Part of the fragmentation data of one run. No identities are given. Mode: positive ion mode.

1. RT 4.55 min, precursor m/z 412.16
mz  Relative intensity
215.105  21
227.107  24
231.101  21
239.106  23
243.101  27
253.122  23
257.079  21
257.116  25
271.095  37
271.128  32
281.116  21
285.111  33
285.146  21
287.127  20
289.106  37
289.142  22
299.089  25
299.126  35
303.121  26
313.105  28
313.141  40
317.100  31
317.137  32
331.115  50
331.153  54
335.111  24
341.137  34
349.127  50
349.163  27
359.110  37
359.148  70
363.104  24
377.121  100
377.159  86
395.126  72
395.170  43

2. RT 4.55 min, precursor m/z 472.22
mz  Relative intensity
95.049  29
99.044  29
109.064  30
125.059  38
153.054  29
167.070  33
189.090  28
201.090  30
203.069  29
217.085  29
243.100  32
269.116  41
271.095  33
285.111  29
299.090  28
299.126  35
303.121  28
313.106  30
317.100  41
327.121  32
331.117  42
331.152  29
345.131  35
359.111  53
373.124  41
373.167  38
377.121  59
387.105  31
391.137  68
401.157  28
405.117  41
409.150  49
419.125  66
419.171  34
423.126  35
437.140  100

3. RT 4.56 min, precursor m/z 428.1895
mz  Relative intensity
189.090  23
213.091  27
227.106  25
231.101  23
241.122  24
245.116  24
255.102  24
259.095  24
269.116  29
273.111  35
287.090  29
287.126  37
297.110  24
301.106  26
301.142  27
305.100  27
315.084  27
315.121  40
319.116  35
329.136  38
333.095  29
333.132  40
343.117  22
347.111  31
347.148  58
357.131  29
361.088  23
361.126  24
365.119  40
365.162  36
375.104  31
375.143  69
393.115  75
393.153  100
411.117  32
411.173  39

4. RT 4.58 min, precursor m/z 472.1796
mz  Relative intensity
123.080  24
137.059  25
167.069  24
173.095  28
175.075  22
177.090  23
217.084  35
241.121  23
243.100  23
245.116  23
257.079  30
271.095  28
275.090  22
285.110  26
299.090  24
299.126  22
303.121  23
313.104  31
317.101  24
327.122  26
331.116  31
345.132  29
359.110  43
373.125  35
377.121  41
387.143  23
391.135  52
391.176  23
401.162  38
405.116  33
409.148  47
419.121  57
419.179  41
423.126  27
437.141  100
455.156  37

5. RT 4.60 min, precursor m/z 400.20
mz  Relative intensity
161.095  19
173.095  23
187.112  18
189.091  24
199.111  20
203.105  20
215.106  23
217.086  20
231.102  26
241.122  22
245.116  23
259.095  33
259.131  19
273.110  28
277.106  33
287.090  26
287.126  34
291.121  36
301.105  25
301.142  35
305.100  44
305.136  22
319.116  41
319.153  36
323.110  21
329.136  23
333.095  25
333.132  20
337.126  55
347.111  47
347.148  59
351.105  25
365.121  100
365.159  81
383.129  54
383.178  26

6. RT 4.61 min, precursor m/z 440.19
mz  Relative intensity
187.111  17
201.090  18
213.090  18
227.106  30
229.086  19
243.101  18
253.122  20
257.117  24
271.096  17
271.131  26
285.111  26
299.090  20
299.126  32
303.121  17
313.105  17
313.141  23
317.100  20
317.137  27
327.121  32
341.137  38
345.132  35
359.108  23
359.148  51
369.130  28
369.170  17
373.129  24
377.116  33
377.161  40
387.104  18
387.142  67
387.181  21
391.137  21
405.113  49
405.156  100
423.122  29
423.170  40

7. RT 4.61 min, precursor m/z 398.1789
mz  Relative intensity
195.116  22
201.089  16
211.111  19
215.105  19
229.085  17
229.122  22
239.106  16
241.122  16
243.100  20
245.116  15
257.116  28
261.111  16
271.132  25
275.126  21
285.111  32
289.106  22
289.142  18
299.126  32
303.085  16
303.121  40
317.100  18
317.137  57
321.132  18
327.121  17
331.116  21
335.111  26
335.147  46
345.132  68
345.169  29
349.129  16
363.104  30
363.142  100
363.180  32
381.115  31
381.153  63
398.184  20

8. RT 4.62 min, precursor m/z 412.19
mz  Relative intensity
199.110  20
213.091  21
215.106  24
227.107  23
231.099  20
243.101  27
245.116  20
257.079  21
257.115  28
271.098  26
271.131  33
285.110  32
285.146  26
289.105  32
289.141  21
299.089  23
299.126  33
303.121  24
313.105  23
313.142  42
317.100  38
317.137  37
331.116  47
331.152  44
335.111  22
341.137  26
345.132  20
349.127  59
349.164  25
359.110  39
359.148  75
363.104  21
377.121  100
377.159  99
395.126  70
395.170  37

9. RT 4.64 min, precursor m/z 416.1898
mz  Relative intensity
163.075  27
189.090  28
201.090  30
215.106  32
229.086  28
229.121  32
231.101  27
233.080  32
243.101  33
247.096  29
257.117  32
261.111  44
275.092  36
275.125  32
285.110  29
289.105  32
289.141  30
303.085  30
303.121  45
307.116  41
317.137  43
321.095  42
321.132  50
331.116  32
335.111  51
335.148  45
345.131  35
349.127  35
353.121  48
363.104  33
363.143  91
367.099  30
381.115  77
381.153  100
399.121  33
399.173  27

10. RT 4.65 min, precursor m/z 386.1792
mz  Relative intensity
161.095  16
175.075  18
187.110  17
189.090  19
203.106  21
217.085  17
217.122  17
227.106  21
231.101  27
245.116  30
255.101  19
259.095  21
259.131  16
263.128  23
273.111  30
277.105  24
277.142  17
287.126  28
291.085  25
291.121  36
301.106  20
305.101  22
305.137  45
309.127  16
319.116  29
323.111  32
323.148  31
333.095  16
333.132  58
333.168  22
337.096  24
337.120  24
351.105  47
351.142  100
369.115  29
369.154  34

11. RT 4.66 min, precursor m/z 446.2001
mz  Relative intensity
95.049  36
109.064  47
141.054  38
151.075  37
167.070  38
217.086  37
231.101  37
245.116  33
249.111  38
263.090  40
273.110  40
277.106  47
287.126  38
291.121  36
301.106  42
305.100  44
315.121  40
319.116  39
323.111  34
333.100  52
333.130  56
347.111  41
351.105  70
361.126  45
365.121  58
365.160  34
375.143  35
379.098  49
379.138  34
383.132  57
393.107  57
393.158  91
397.111  37
411.120  100
411.166  57
429.134  34

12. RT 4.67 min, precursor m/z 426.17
mz  Relative intensity
163.074  15
173.096  19
175.074  15
201.091  18
217.085  15
227.107  19
241.120  17
243.100  19
257.118  15
267.102  18
271.131  21
285.111  31
285.147  15
289.104  15
299.126  24
303.120  18
313.104  20
313.142  17
317.137  28
327.121  28
327.157  15
331.116  34
331.153  18
345.132  41
345.169  17
349.128  22
355.152  15
359.111  24
363.142  47
373.124  50
373.167  28
377.120  20
391.137  100
391.176  33
409.147  65
426.174  20

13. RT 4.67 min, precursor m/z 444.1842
mz  Relative intensity
109.064  24
173.095  24
175.075  32
201.090  30
215.106  25
217.086  26
229.085  26
243.101  34
247.096  27
261.110  26
271.095  26
275.093  23
285.111  31
289.105  44
299.126  27
303.084  24
303.121  42
313.105  35
317.100  25
317.137  27
331.116  48
335.111  29
345.131  37
349.127  47
359.111  25
363.144  55
373.125  31
377.121  45
381.110  30
381.157  41
391.135  92
391.176  29
395.136  27
409.108  35
409.149  100
427.163  34

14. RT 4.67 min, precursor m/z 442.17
mz  Relative intensity
159.080  22
227.106  26
241.086  22
245.117  24
255.101  27
257.117  27
269.116  30
273.111  24
283.100  22
283.128  22
285.111  25
287.090  23
287.126  30
301.105  35
301.141  23
315.121  32
325.142  22
329.100  34
329.137  29
333.132  37
343.116  37
343.153  30
347.111  42
347.148  23
357.132  22
361.127  65
361.164  30
371.148  23
375.103  29
379.136  46
389.120  65
389.159  64
393.115  24
407.130  100
407.170  75
425.137  53

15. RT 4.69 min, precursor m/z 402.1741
mz  Relative intensity
173.095  18
175.075  16
189.091  16
191.106  17
201.090  17
215.106  17
217.085  15
219.101  17
229.085  16
229.121  16
233.117  15
243.101  18
247.096  25
261.111  28
271.098  16
275.090  16
275.126  19
279.121  21
289.105  41
303.121  22
307.080  16
307.116  34
317.100  23
321.132  43
325.127  15
335.111  36
339.105  16
339.142  36
349.127  61
349.164  27
353.087  16
353.122  27
367.099  27
367.137  100
367.174  20
385.152  27

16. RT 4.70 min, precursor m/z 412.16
mz  Relative intensity
173.095  18
189.090  20
211.111  19
215.105  24
227.107  17
229.086  18
229.121  17
243.101  29
245.116  18
257.116  25
271.098  24
271.130  30
285.111  20
285.147  18
287.126  19
289.106  26
299.090  21
299.126  41
303.121  24
313.105  18
313.141  41
317.100  31
317.137  33
331.116  46
331.153  43
335.111  21
341.137  30
349.127  47
349.164  23
359.110  31
359.147  63
363.105  23
377.121  100
377.159  91
395.127  74
395.170  39

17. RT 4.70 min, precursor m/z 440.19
mz  Relative intensity
109.064  25
201.090  28
211.112  25
227.106  26
239.106  34
243.100  26
253.122  30
255.101  25
255.137  27
257.117  29
271.095  24
271.129  28
281.115  33
285.110  31
299.126  40
313.141  26
317.101  24
317.137  24
327.121  40
331.152  27
341.137  43
345.095  25
345.132  48
359.110  35
359.147  56
363.143  25
369.130  30
373.128  24
377.117  38
377.160  36
387.143  66
391.141  26
405.114  54
405.157  100
423.120  29
423.170  72

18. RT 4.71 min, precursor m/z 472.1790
mz  Relative intensity
123.080  33
173.095  33
175.075  34
187.111  37
189.090  43
201.090  35
217.085  34
241.121  34
243.100  34
271.095  36
275.090  38
285.111  42
299.126  35
313.105  41
313.141  36
317.100  36
331.116  52
341.138  39
345.132  35
349.126  34
359.110  61
359.144  46
373.125  42
373.164  44
377.118  55
387.105  33
391.136  93
401.119  35
401.158  37
405.117  42
409.149  49
419.124  80
419.173  43
423.127  34
437.140  100
455.153  42

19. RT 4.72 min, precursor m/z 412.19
mz  Relative intensity
215.106  28
227.106  25
229.086  20
239.106  20
243.100  29
245.116  23
253.123  22
257.116  23
271.095  22
271.131  36
273.111  21
275.126  22
281.116  20
285.111  20
285.147  27
289.106  25
289.141  21
299.090  23
299.126  38
303.121  33
313.142  39
317.100  32
317.137  34
331.115  44
331.153  49
345.094  25
345.135  19
349.126  49
349.164  29
359.110  41
359.148  66
363.105  25
377.121  92
377.159  100
395.125  60
395.177  55

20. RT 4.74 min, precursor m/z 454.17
mz  Relative intensity
99.044  26
182.080  27
213.090  27
225.127  28
227.106  27
239.105  26
243.100  28
253.121  29
271.095  25
281.115  31
285.110  50
295.131  37
299.126  33
313.105  41
313.142  32
327.121  28
331.116  40
341.138  40
355.114  28
355.152  43
359.108  35
359.148  39
373.125  56
373.168  39
377.158  27
383.145  45
387.104  30
391.135  70
391.176  27
401.110  50
401.162  100
405.117  30
419.121  93
419.180  78
437.135  65
437.186  34

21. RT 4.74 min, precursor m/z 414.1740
mz  Relative intensity
161.095  20
213.090  18
215.106  18
229.121  18
231.100  24
241.085  18
245.116  20
255.100  24
257.116  20
259.095  28
269.116  18
273.111  44
277.105  21
287.126  27
291.121  24
296.126  22
301.105  31
301.142  19
305.136  26
315.121  32
315.157  19
319.116  45
329.101  18
333.131  63
337.127  22
343.116  19
347.111  30
347.149  24
351.142  40
361.126  71
361.164  35
365.122  28
379.098  24
379.137  100
379.175  40
397.148  47

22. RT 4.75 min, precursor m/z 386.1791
mz  Relative intensity
89.059  16
189.090  19
203.105  16
217.086  15
217.121  20
227.106  16
231.101  16
245.117  31
255.101  17
259.095  14
259.132  17
263.093  14
263.125  18
273.111  35
277.105  14
287.126  30
291.085  14
291.121  41
301.106  15
305.100  16
305.136  46
309.132  16
315.121  17
319.116  21
323.111  20
323.147  35
333.095  17
333.132  54
333.168  17
337.090  13
337.126  19
351.105  35
351.142  100
351.179  15
369.115  28
369.154  39

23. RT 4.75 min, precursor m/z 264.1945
mz  Relative intensity
91.054  63
129.090  4
172.132  35
264.194  100

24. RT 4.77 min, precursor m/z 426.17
mz  Relative intensity
197.095  15
211.111  16
215.106  15
225.128  15
227.106  15
229.086  16
241.122  16
243.101  18
257.116  22
267.101  15
269.115  19
271.096  20
271.128  16
285.111  28
289.105  18
299.126  22
301.141  15
303.121  30
313.105  27
313.141  19
317.137  20
327.121  22
327.158  15
331.115  28
331.153  16
345.132  48
345.170  21
349.128  24
359.110  20
363.143  46
373.125  48
373.164  29
377.121  18
391.137  100
391.176  38
409.147  62

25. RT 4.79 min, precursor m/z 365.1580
mz  Relative intensity
157.101  7
163.075  10
173.095  9
185.095  7
189.090  8
199.111  9
201.091  9
203.105  9
213.090  9
213.126  9
215.106  9
217.085  7
217.122  7
227.106  10
231.100  9
241.122  12
243.101  8
245.116  7
255.136  11
259.094  10
259.132  9
269.117  7
273.111  11
273.144  12
283.131  12
287.090  10
287.126  11
301.107  9
301.142  19
319.116  7
319.154  10
329.137  19
329.173  8
347.111  9
347.148  42
365.158  100

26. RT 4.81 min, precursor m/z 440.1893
mz  Relative intensity
211.111  20
213.090  19
215.105  25
225.091  20
227.106  20
239.106  19
243.101  24
253.121  21
269.116  25
271.095  18
271.130  25
281.116  26
283.131  20
285.110  41
299.090  20
299.126  31
313.104  22
313.142  24
317.137  22
327.121  33
331.116  21
331.152  18
341.137  41
345.095  18
345.132  55
359.110  28
359.147  55
368.148  79
373.090  20
377.116  25
377.161  47
387.142  73
387.181  20
405.113  37
405.155  100
423.170  43

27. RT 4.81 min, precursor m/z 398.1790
mz  Relative intensity
173.095  13
187.111  14
215.106  17
229.121  13
239.106  13
241.121  13
243.101  16
243.137  17
257.115  26
261.111  16
271.098  12
271.131  23
275.127  22
285.111  32
289.106  17
289.142  33
299.126  25
299.162  12
303.085  12
303.121  35
313.105  12
317.137  57
321.131  13
327.121  14
331.116  19
335.110  19
335.147  57
345.132  46
345.169  27
349.127  17
363.104  27
363.142  100
363.180  21
381.115  24
381.153  62
398.182  25

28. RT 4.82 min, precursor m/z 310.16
mz  Relative intensity
97.064  2
105.070  1
167.093  3
182.080  53
184.059  1
194.080  9
208.133  2
215.107  1
217.109  1
218.118  3
229.121  1
231.101  1
232.133  4
233.081  1
236.128  1
242.117  3
247.096  1
247.132  1
250.143  3
257.117  1
260.099  1
260.127  11
275.091  1
275.126  5
278.103  7
278.138  5
292.156  2
292.190  3
293.100  4
293.137  6
310.164  100

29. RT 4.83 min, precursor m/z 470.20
mz  Relative intensity
135.080  29
163.075  30
173.096  32
175.075  27
215.105  29
227.107  26
259.095  31
269.116  50
273.111  27
283.096  30
297.110  30
299.127  29
301.105  27
301.141  30
311.126  30
315.121  37
329.137  47
339.122  35
343.153  40
357.094  26
357.132  47
361.127  28
368.147  31
371.148  38
375.103  38
375.143  39
389.120  31
389.162  54
399.143  28
403.137  27
407.125  40
407.171  26
417.153  86
435.109  44
435.171  100
453.186  38

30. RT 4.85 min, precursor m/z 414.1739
mz  Relative intensity
130.086  31
187.111  20
202.106  35
213.090  19
215.105  20
227.106  23
230.102  26
231.100  26
241.122  21
245.116  27
255.101  20
257.116  20
259.095  24
273.111  28
277.105  24
283.095  22
287.126  32
291.121  31
301.105  36
301.141  29
305.137  29
315.121  33
315.157  25
319.116  47
319.153  21
333.132  57
337.126  23
343.153  25
347.111  32
351.142  48
361.127  55
361.163  37
365.122  32
379.137  100
379.175  36
397.147  46

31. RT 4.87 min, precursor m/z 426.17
mz  Relative intensity
109.064  15
175.074  18
201.090  16
203.105  16
215.106  18
227.106  18
229.086  17
229.121  15
243.100  19
255.136  15
257.116  23
271.095  23
271.128  17
285.111  29
289.106  15
299.126  27
303.121  26
313.111  20
313.141  21
317.137  21
327.128  21
327.158  20
331.116  35
331.153  17
345.132  42
349.127  24
355.153  15
359.111  25
363.142  54
373.124  48
373.167  27
377.120  23
391.137  100
391.176  32
409.146  54
426.168  20

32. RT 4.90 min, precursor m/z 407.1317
mz  Relative intensity
83.049  25
139.038  35
153.054  18
163.075  16
175.075  16
181.085  31
189.090  25
191.033  72
191.070  18
205.085  21
213.090  20
227.106  16
231.065  45
241.123  21
255.100  20
257.116  16
269.116  22
273.111  21
283.132  22
301.141  23
311.126  16
315.121  17
317.101  33
329.138  19
343.116  31
343.154  22
345.095  32
345.132  49
361.162  18
371.107  36
371.148  16
375.142  18
389.121  85
389.160  21
390.159  17
407.130  100

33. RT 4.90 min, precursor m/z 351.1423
mz  Relative intensity
109.064  15
119.085  15
123.080  16
135.080  15
159.116  14
171.080  14
173.095  20
175.075  18
185.095  22
189.090  18
199.111  16
201.090  17
203.106  17
213.090  22
217.086  16
217.121  21
227.106  25
229.122  17
231.100  22
241.085  17
245.116  22
255.100  24
255.137  16
259.095  19
273.111  32
273.147  15
287.127  18
291.121  19
301.106  25
305.136  21
315.120  22
315.158  18
319.118  14
333.132  34
333.169  28
351.141  100

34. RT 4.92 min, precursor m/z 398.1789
mz  Relative intensity
173.095  16
201.090  13
215.106  17
229.121  15
239.107  16
243.100  23
243.137  12
255.137  14
257.116  25
271.131  21
275.094  13
275.126  19
285.110  25
289.105  18
289.142  23
299.126  28
299.163  13
303.085  13
303.121  35
313.105  12
317.136  51
317.173  13
321.131  19
327.120  13
327.158  12
331.116  20
335.110  20
335.147  45
345.132  52
345.169  24
349.126  20
363.104  20
363.142  100
363.180  24
381.106  17
381.153  66

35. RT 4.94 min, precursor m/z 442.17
mz  Relative intensity
173.095  22
227.106  22
231.099  24
241.121  23
255.101  24
259.097  26
259.129  21
269.115  26
273.110  30
283.095  23
287.126  32
297.110  25
301.105  38
301.142  36
311.126  26
315.121  37
319.116  31
329.105  31
329.133  34
333.132  32
343.115  23
343.153  28
347.111  49
347.148  28
361.125  41
361.165  34
371.147  27
375.104  24
375.143  25
379.135  49
389.111  32
389.161  69
393.112  29
407.131  100
407.170  73
425.137  61

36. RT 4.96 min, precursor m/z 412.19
mz  Relative intensity
211.111  23
213.090  21
215.105  19
227.106  18
229.121  19
243.100  18
253.122  18
257.116  27
271.095  19
271.132  28
285.111  20
285.145  22
289.105  23
289.142  21
299.126  35
303.121  26
313.142  33
317.100  26
317.137  41
331.115  36
331.152  47
335.116  23
335.146  26
341.137  27
345.095  21
345.132  37
349.125  36
349.163  27
359.110  29
359.147  62
363.104  21
363.144  18
377.120  72
377.159  100
395.130  36
395.170  76

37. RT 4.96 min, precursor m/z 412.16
mz  Relative intensity
215.106  23
229.121  20
243.137  20
253.121  25
257.117  26
271.098  30
271.129  30
275.126  20
285.111  27
285.147  24
289.105  35
299.089  23
299.126  38
303.121  32
313.141  38
317.100  28
317.137  41
327.121  20
331.115  37
331.152  62
335.111  21
335.147  34
341.137  27
345.095  20
345.132  44
349.126  43
349.164  36
359.110  30
359.147  69
363.105  28
363.147  19
377.120  76
377.159  100
395.130  60
395.169  74
412.155  29

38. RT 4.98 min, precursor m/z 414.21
mz  Relative intensity
129.054  14
175.111  100
199.111  12
201.090  13
213.091  11
217.086  12
217.121  12
227.106  12
241.122  13
245.115  16
255.100  13
259.095  15
259.132  13
269.116  12
273.111  23
277.106  14
287.126  19
291.121  21
301.105  25
301.142  15
305.137  20
315.120  18
315.156  11
319.116  30
333.131  37
333.168  15
337.126  15
343.153  13
347.111  20
351.142  31
361.126  35
361.164  27
365.121  17
379.137  75
379.176  24
397.147  35

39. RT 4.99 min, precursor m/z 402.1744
mz  Relative intensity
118.086  56
159.080  21
162.112  100
173.096  20
201.090  23
203.106  24
215.106  23
219.101  28
229.122  19
233.116  30
243.101  23
247.095  32
261.111  37
265.106  23
271.131  20
275.095  21
275.126  30
279.121  33
289.105  41
289.142  24
293.101  24
293.137  25
303.121  31
307.116  54
317.137  20
321.131  51
321.168  20
331.152  22
335.111  48
339.143  49
349.126  53
349.164  50
353.121  35
367.137  93
367.175  28
385.151  34

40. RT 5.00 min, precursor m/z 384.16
mz  Relative intensity
165.054  26
173.096  12
185.096  10
187.111  19
201.126  12
215.106  11
229.121  17
243.102  14
243.138  11
243.173  100
255.137  10
261.111  13
271.129  9
275.126  13
285.111  10
285.147  13
285.183  71
289.105  14
289.142  11
303.121  21
303.157  15
303.194  30
307.116  10
313.178  26
321.131  24
321.169  13
324.108  9
331.116  16
331.152  21
331.189  16
335.111  10
349.127  44
349.163  26
349.200  64
367.137  33
367.175  12

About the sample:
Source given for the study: environmental samples
Instrument: Q Exactive
Preparation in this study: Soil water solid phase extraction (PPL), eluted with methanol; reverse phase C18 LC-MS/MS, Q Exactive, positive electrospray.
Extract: solid phase extraction (PPL), methanol
Material: soil dissolved organic matter
Setting: Amazon rain-forest soil
Method: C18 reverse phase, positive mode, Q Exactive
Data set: Soil DOM
